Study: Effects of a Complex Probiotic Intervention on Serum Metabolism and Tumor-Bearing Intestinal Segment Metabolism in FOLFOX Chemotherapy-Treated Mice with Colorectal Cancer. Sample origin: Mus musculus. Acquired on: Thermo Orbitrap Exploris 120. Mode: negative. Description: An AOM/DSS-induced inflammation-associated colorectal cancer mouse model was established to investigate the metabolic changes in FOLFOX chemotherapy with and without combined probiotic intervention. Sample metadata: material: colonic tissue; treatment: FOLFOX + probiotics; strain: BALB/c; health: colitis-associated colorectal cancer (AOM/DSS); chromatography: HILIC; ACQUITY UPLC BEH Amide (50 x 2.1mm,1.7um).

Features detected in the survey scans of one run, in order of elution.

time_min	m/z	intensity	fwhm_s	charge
2.52	131.084	4.7e5	3	-
2.52	289.078	4.3e5	7	-
2.52	210.016	4.0e5	7	-
2.52	275.033	3.9e5	13	-
2.52	505.297	3.8e5	2	-
2.52	374.084	3.8e5	4	-
2.52	373.208	3.5e5	3	-
2.52	304.033	3.4e5	3	-
2.52	190.050	3.4e5	3	-
2.52	87.045	3.3e5	3	-
2.52	328.979	3.3e5	3	-
2.52	416.166	3.2e5	3	-
2.52	253.946	3.1e5	5	-
2.52	302.054	3.0e5	4	-
2.52	308.054	3.0e5	5	-
2.52	306.071	2.7e5	3	-
2.52	401.203	2.5e5	3	-
2.52	302.072	2.4e5	6	-
2.52	344.953	2.4e5	3	-
2.52	150.015	2.3e5	9	-
2.52	361.071	2.2e5	4	-
2.52	170.079	2.2e5	3	-
2.52	215.108	2.2e5	3	-
2.52	175.097	2.1e5	4	-
2.52	296.091	2.1e5	3	-
2.52	125.900	2.1e5	33	-
2.52	225.064	2.0e5	4	-
2.52	241.038	2.0e5	4	-
2.52	82.029	1.8e5	18	-
2.52	194.045	1.7e5	5	-
2.52	185.012	1.7e5	6	-
2.52	245.043	1.6e5	5	-
2.52	302.155	1.6e5	3	-
2.52	259.012	1.6e5	15	-
2.52	236.104	1.5e5	8	-
2.52	213.051	1.5e5	8	-
2.53	318.027	8.8e5	3	-
2.53	253.216	7.3e5	52	-
2.53	321.079	6.5e5	3	-
2.53	123.902	4.7e5	36	-
